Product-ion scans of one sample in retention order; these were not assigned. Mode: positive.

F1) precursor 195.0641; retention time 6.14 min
m/e  Relative intensity
69.000  215
83.021  1026
109.005  287
110.036  2602
111.021  216
123.009  1977
138.035  9999
139.038  416
195.064  2785

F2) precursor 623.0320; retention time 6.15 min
m/e  Relative intensity
125.959  462
228.962  681
269.921  446
274.917  431
287.931  466
289.927  578
290.912  449
291.924  418
331.942  1249
349.953  410
351.950  807
353.944  484
354.927  394
373.953  544
393.962  2414
395.963  393
413.969  1475
415.964  1241
455.981  2412
457.975  782
475.989  2142
477.983  4283
478.983  421
540.003  9999
541.006  1020
558.013  3019
623.031  9049

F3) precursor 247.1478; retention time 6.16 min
m/e  Relative intensity
80.908  934
120.046  1405
124.054  9999
125.057  810
148.057  2317
155.049  540

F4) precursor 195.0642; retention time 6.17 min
m/e  Relative intensity
69.002  227
70.022  204
83.021  601
98.024  200
109.004  576
110.036  2885
111.021  216
123.010  2044
138.036  9999
139.038  437
154.045  224
195.064  2644

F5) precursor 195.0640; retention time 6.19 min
m/e  Relative intensity
69.002  207
81.004  204
83.020  964
98.023  238
109.005  511
110.036  2842
111.020  252
123.009  1415
138.036  9999
139.038  429
195.063  2510

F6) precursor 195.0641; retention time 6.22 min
m/e  Relative intensity
83.021  762
109.004  566
110.036  2342
123.010  1606
138.035  9999
139.038  635
195.064  2055

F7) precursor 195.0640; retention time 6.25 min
m/e  Relative intensity
83.020  864
98.023  225
109.005  521
110.036  2954
111.021  284
123.009  1957
138.035  9999
139.038  372
154.045  214
195.064  2383

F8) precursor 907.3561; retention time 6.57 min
m/e  Relative intensity
515.193  107
907.355  9999

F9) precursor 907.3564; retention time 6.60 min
m/e  Relative intensity
515.193  143
907.356  9999

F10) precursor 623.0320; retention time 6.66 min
m/e  Relative intensity
125.960  365
167.974  391
184.865  427
228.963  701
269.921  366
289.929  711
331.943  1304
351.950  650
353.944  596
371.956  382
373.956  496
391.967  440
393.963  2416
413.970  1656
415.966  1517
455.982  1905
457.980  485
475.991  2273
477.984  3963
540.002  9999
541.007  820
558.013  3318
559.017  443
620.411  464
620.913  435
623.032  8610

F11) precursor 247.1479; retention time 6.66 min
m/e  Relative intensity
80.906  498
83.020  597
107.025  1489
124.055  9999
125.056  952
148.058  2108
165.088  808
184.864  1101

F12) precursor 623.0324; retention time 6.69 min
m/e  Relative intensity
184.864  410
204.951  436
228.962  398
274.914  511
287.932  486
289.928  1112
290.912  489
329.944  438
331.943  874
333.938  721
351.952  604
353.947  448
373.951  410
391.965  482
393.960  2859
395.964  493
411.977  418
413.969  1669
415.965  1902
455.982  2019
457.981  737
475.989  2241
477.984  4058
478.969  440
540.004  9999
541.007  1050
558.016  3757
623.032  8380

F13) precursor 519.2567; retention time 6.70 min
m/e  Relative intensity
90.938  169
104.956  474
128.922  275
184.865  1238
186.969  199
251.118  238
305.119  364
361.180  547
473.308  174
517.467  165
519.257  9999

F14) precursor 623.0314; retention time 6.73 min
m/e  Relative intensity
125.960  696
184.864  705
204.950  467
228.962  559
287.935  694
289.927  619
290.913  469
311.931  388
329.945  585
331.941  1793
333.939  508
351.949  754
352.934  448
353.944  418
354.932  465
373.957  495
393.961  3094
413.968  1444
415.962  1199
455.982  2399
457.976  578
475.988  2730
477.984  3438
478.985  497
540.003  9999
541.008  1150
558.016  3434
623.030  7872

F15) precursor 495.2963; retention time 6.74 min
m/e  Relative intensity
104.956  450
184.865  1610
185.865  622
301.196  223
413.261  443
495.295  9999

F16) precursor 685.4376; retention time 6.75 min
m/e  Relative intensity
104.956  79
176.038  72
184.865  143
186.973  143
228.964  118
266.877  229
268.981  76
519.257  960
520.264  225
683.438  103
685.437  9999

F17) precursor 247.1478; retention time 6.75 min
m/e  Relative intensity
80.907  688
83.020  560
104.958  426
107.025  650
120.047  363
124.054  9999
125.055  512
148.058  3156
154.044  842
165.086  506
184.862  1369

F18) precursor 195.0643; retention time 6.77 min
m/e  Relative intensity
83.021  537
109.006  281
110.036  2103
123.010  1564
138.035  9999
139.039  437
195.064  2656

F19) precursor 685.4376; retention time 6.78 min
m/e  Relative intensity
104.956  93
172.952  85
184.864  269
226.857  79
254.967  117
268.981  108
346.782  85
519.261  489
520.262  295
521.254  115
685.436  9999

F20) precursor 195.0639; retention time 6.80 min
m/e  Relative intensity
83.019  273
109.005  495
110.036  2693
123.009  1509
138.035  9999
139.038  494
195.063  2612

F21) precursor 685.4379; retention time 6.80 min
m/e  Relative intensity
184.864  346
185.864  76
186.969  107
228.960  135
242.828  75
266.876  106
284.800  91
421.121  149
519.257  1017
520.266  378
685.438  9999

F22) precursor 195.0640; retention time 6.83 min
m/e  Relative intensity
83.020  828
109.004  489
110.036  2583
123.010  1894
136.020  226
138.035  9999
139.039  435
195.064  3396

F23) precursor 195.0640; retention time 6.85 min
m/e  Relative intensity
83.021  655
109.005  420
110.036  2375
111.020  223
123.010  1209
138.035  9999
139.039  292
195.064  2282

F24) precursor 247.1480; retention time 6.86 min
m/e  Relative intensity
120.045  380
124.054  9999
125.055  453
148.058  3110
165.088  896
184.863  1054

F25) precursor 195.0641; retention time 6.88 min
m/e  Relative intensity
83.021  668
109.005  416
110.036  2351
123.010  1233
138.036  9999
139.038  443
195.064  2264

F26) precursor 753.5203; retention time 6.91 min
m/e  Relative intensity
186.969  615
214.946  493
268.980  598
284.800  424
435.279  1103
438.785  679
454.960  656
467.303  511
474.313  511
493.665  778
496.314  673
519.256  929
520.259  569
525.352  505
583.889  488
670.965  598
683.263  476
685.431  1057
686.452  731
728.998  464
738.505  1253
738.766  1857
739.003  3087
739.261  2327
739.519  813
739.763  540
750.532  459
753.518  9999

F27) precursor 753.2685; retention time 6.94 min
m/e  Relative intensity
184.862  344
186.973  608
266.877  376
268.977  539
284.801  525
409.757  506
435.282  381
454.962  613
455.300  372
473.981  502
493.317  460
519.254  911
525.846  497
554.363  362
612.413  594
641.436  511
685.435  618
686.432  376
699.483  362
738.513  924
738.759  2702
739.010  2280
739.259  1533
739.509  395
749.516  553
750.007  799
750.521  683
753.270  9999

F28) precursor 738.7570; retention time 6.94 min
m/e  Relative intensity
172.953  514
176.040  438
184.863  1067
186.971  520
198.950  546
254.971  578
266.873  451
284.794  514
346.780  533
380.737  425
415.919  514
435.281  502
467.299  451
496.322  425
519.257  635
554.378  597
587.546  514
612.412  444
641.933  476
670.469  457
736.530  641
738.755  9999

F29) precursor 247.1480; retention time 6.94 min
m/e  Relative intensity
80.907  295
83.021  392
107.025  740
124.055  9999
148.057  2148
154.046  410
165.088  1055
184.864  1359

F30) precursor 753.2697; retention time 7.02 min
m/e  Relative intensity
88.072  563
184.864  478
266.876  366
284.798  315
346.776  560
358.221  285
409.256  298
434.950  278
438.283  278
467.804  312
496.325  292
519.260  885
520.262  695
554.370  386
583.886  356
641.432  346
685.437  1468
686.444  492
724.490  309
738.511  1570
738.762  2089
739.011  1472
739.521  458
749.516  292
749.983  380
750.021  407
750.116  329
753.269  9999

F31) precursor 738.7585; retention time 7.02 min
m/e  Relative intensity
184.866  1126
228.965  844
244.147  432
266.878  838
268.980  910
284.800  530
346.779  648
351.214  530
380.231  642
435.273  543
438.279  498
493.662  576
512.676  498
519.256  1106
554.362  478
583.397  694
587.540  1362
735.111  478
735.561  550
736.100  615
736.486  635
738.759  9999

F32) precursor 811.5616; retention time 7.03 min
m/e  Relative intensity
184.864  482
409.263  482
415.925  520
532.357  474
612.410  532
699.985  489
738.499  600
753.016  665
753.258  489
753.517  654
764.261  474
764.524  1059
764.766  979
767.531  903
767.780  2157
768.029  1483
768.273  810
775.287  600
796.553  1036
796.798  3254
797.049  2218
797.306  1304
797.553  1143
801.041  474
808.062  604
808.309  619
809.741  776
811.561  9999

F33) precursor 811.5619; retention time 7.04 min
m/e  Relative intensity
184.864  980
512.672  488
525.345  488
612.912  466
641.453  453
739.250  483
753.019  767
753.262  862
753.527  1102
753.768  754
764.276  1220
764.524  880
764.780  592
767.530  2034
767.774  2200
768.026  2387
768.280  1364
768.531  453
774.316  458
775.284  662
775.546  453
796.548  1511
796.802  1934
797.052  2532
797.299  1642
797.559  776
807.806  614
811.560  9999

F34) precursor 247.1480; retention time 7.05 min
m/e  Relative intensity
82.906  314
107.024  947
124.054  9999
125.058  808
148.056  1907
165.085  416
184.864  1985

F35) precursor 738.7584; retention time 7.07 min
m/e  Relative intensity
176.042  268
184.863  679
186.970  399
228.962  367
254.965  414
346.779  473
348.884  268
409.255  367
438.271  276
438.783  351
447.283  280
519.252  395
520.275  284
525.345  276
587.546  600
612.411  438
728.493  343
735.102  457
735.306  525
735.508  363
736.488  339
738.758  9999

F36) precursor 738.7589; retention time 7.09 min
m/e  Relative intensity
202.887  294
204.896  328
226.854  346
228.966  579
254.966  333
268.983  475
310.829  298
346.780  298
380.237  406
404.741  324
446.711  363
455.317  337
496.324  376
512.681  389
519.260  367
520.272  350
554.369  384
587.545  1219
603.412  294
612.904  372
669.240  324
735.100  432
735.541  384
735.697  294
736.493  475
738.755  9999

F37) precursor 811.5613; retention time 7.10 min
m/e  Relative intensity
389.248  316
525.344  319
587.553  432
612.912  382
738.510  473
738.757  418
753.271  588
753.515  891
764.274  544
764.526  511
764.772  404
767.540  641
767.779  1693
768.033  1490
768.285  762
768.541  682
774.142  333
775.284  470
790.549  379
793.545  410
796.555  965
796.802  1589
797.049  1550
797.302  880
797.550  547
808.051  313
808.301  454
811.562  9999

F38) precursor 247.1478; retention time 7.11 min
m/e  Relative intensity
65.989  489
80.909  484
104.954  517
107.026  1964
124.054  9999
125.058  754
148.057  2466
165.088  661
166.084  344
184.864  917
189.091  605

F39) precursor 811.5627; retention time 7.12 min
m/e  Relative intensity
184.866  437
380.244  448
435.285  457
554.371  552
641.431  437
670.961  462
728.501  479
753.019  527
753.268  669
753.510  608
753.771  460
754.014  513
764.274  709
764.523  642
764.769  530
765.024  409
767.526  743
767.785  1278
768.026  1144
768.275  1177
768.522  417
796.549  1188
796.799  1849
797.055  2147
797.303  964
797.553  953
808.059  731
811.562  9999

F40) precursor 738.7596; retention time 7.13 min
m/e  Relative intensity
184.866  458
185.864  301
186.103  349
186.970  462
228.963  458
266.873  349
366.805  436
377.231  357
409.758  388
415.923  370
429.278  375
467.305  453
474.312  375
493.657  379
496.326  676
519.259  815
525.837  309
551.697  288
554.368  414
587.552  832
670.468  340
700.476  336
735.096  292
735.521  576
738.755  9999

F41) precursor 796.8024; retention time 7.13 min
m/e  Relative intensity
184.865  591
233.151  429
438.282  467
467.301  437
519.256  529
738.511  966
738.766  842
739.005  471
739.509  448
753.014  2237
753.269  3589
753.519  3589
753.771  1870
754.024  1627
754.268  518
764.027  680
764.276  715
764.516  479
767.537  452
775.786  611
778.785  633
779.294  583
793.534  491
793.795  900
794.330  440
794.534  518
795.125  467
796.802  9999

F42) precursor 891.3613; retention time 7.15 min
m/e  Relative intensity
184.863  229
228.968  72
415.136  575
416.137  158
446.708  107
473.974  72
499.203  173
500.200  115
519.256  77
583.879  75
738.754  86
797.061  141
797.281  80
811.307  191
811.558  172
815.581  75
825.574  123
826.074  117
848.575  80
851.369  72
852.098  125
852.588  81
854.849  105
873.856  77
887.875  100
888.359  93
891.362  9999

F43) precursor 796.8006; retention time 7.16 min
m/e  Relative intensity
228.964  385
254.962  381
438.282  396
454.960  594
738.512  583
738.762  842
739.252  419
753.015  3130
753.270  3925
753.521  3718
753.774  2198
754.027  898
754.275  909
758.527  819
764.267  740
764.531  830
764.775  602
767.774  464
778.530  692
778.778  1002
779.047  385
782.030  374
793.544  1028
793.734  482
794.141  456
794.322  370
794.724  666
796.802  9999

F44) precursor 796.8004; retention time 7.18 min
m/e  Relative intensity
186.969  363
228.964  411
409.261  414
670.461  398
738.503  373
738.763  729
739.004  1018
739.258  385
753.009  2778
753.267  4021
753.519  2944
753.612  414
753.770  2771
754.019  1146
754.270  379
764.275  832
764.523  809
767.776  379
775.274  401
775.520  414
778.794  928
779.286  408
785.524  379
792.949  411
793.199  401
793.346  453
795.128  449
796.803  9999

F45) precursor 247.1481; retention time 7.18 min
m/e  Relative intensity
64.935  323
83.024  360
107.025  759
124.054  9999
125.059  1029
148.057  2580
165.086  1076
166.982  332
184.863  1351

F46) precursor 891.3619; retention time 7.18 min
m/e  Relative intensity
104.956  167
184.863  394
186.972  125
228.961  144
415.133  517
641.933  131
685.435  140
753.271  172
811.062  205
811.333  169
811.561  288
822.815  150
826.070  182
826.327  188
843.325  127
848.831  127
854.843  127
860.092  144
870.594  212
873.365  146
873.870  127
874.118  214
880.612  135
888.108  207
891.361  9999

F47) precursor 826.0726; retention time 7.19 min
m/e  Relative intensity
268.982  629
415.927  586
685.440  973
739.006  1230
753.266  1258
767.524  997
767.781  1187
778.533  801
778.795  939
779.040  1001
790.042  725
796.552  610
796.799  1168
797.047  1025
811.064  2627
811.314  2636
811.564  4267
811.811  3342
812.061  1850
812.311  768
822.057  720
822.318  2646
822.564  5571
822.811  4611
823.065  3586
823.315  3657
823.559  1726
826.071  9999

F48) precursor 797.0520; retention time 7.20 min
m/e  Relative intensity
104.957  487
184.866  647
438.285  557
496.323  508
738.506  668
738.759  813
739.010  494
739.257  661
739.509  578
753.015  3475
753.268  5936
753.516  3093
753.774  2334
754.019  1048
754.268  581
764.265  747
764.786  446
765.316  487
775.289  654
778.784  629
779.043  474
793.547  816
793.806  688
794.327  633
794.535  581
794.957  505
795.541  463
797.050  9999

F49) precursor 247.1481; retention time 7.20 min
m/e  Relative intensity
65.991  356
80.907  680
83.021  505
104.957  430
107.025  852
124.055  9999
125.057  531
148.058  2213
165.085  953
184.863  1155

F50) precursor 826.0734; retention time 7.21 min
m/e  Relative intensity
473.978  873
612.411  600
685.441  813
739.503  604
753.018  588
764.278  785
767.779  1188
768.035  829
778.788  596
786.542  938
789.780  568
796.555  898
796.796  1087
797.049  596
811.062  2049
811.314  3139
811.559  4521
811.813  3405
812.066  2335
812.320  1091
822.068  1039
822.324  2922
822.567  5766
822.818  5107
823.063  3430
823.315  2330
823.570  1755
826.074  9999

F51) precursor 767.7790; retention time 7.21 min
m/e  Relative intensity
102.091  815
184.864  898
519.259  1449
520.259  608
683.265  476
685.438  4763
686.436  1413
687.429  515
699.984  564
736.487  480
738.500  740
739.001  908
753.017  2436
753.266  4902
753.516  3889
753.769  2978
754.023  864
764.027  2639
764.278  6655
764.524  4397
764.708  696
764.776  5361
765.035  1379
765.117  735
765.284  696
765.521  934
765.651  480
767.779  9999

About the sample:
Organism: Paenibacillus
Mass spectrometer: impact HD
Sample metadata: time: 96 h; treatment: coffee extract; medium: Nutrient Broth; material: bacterial culture extract
Study: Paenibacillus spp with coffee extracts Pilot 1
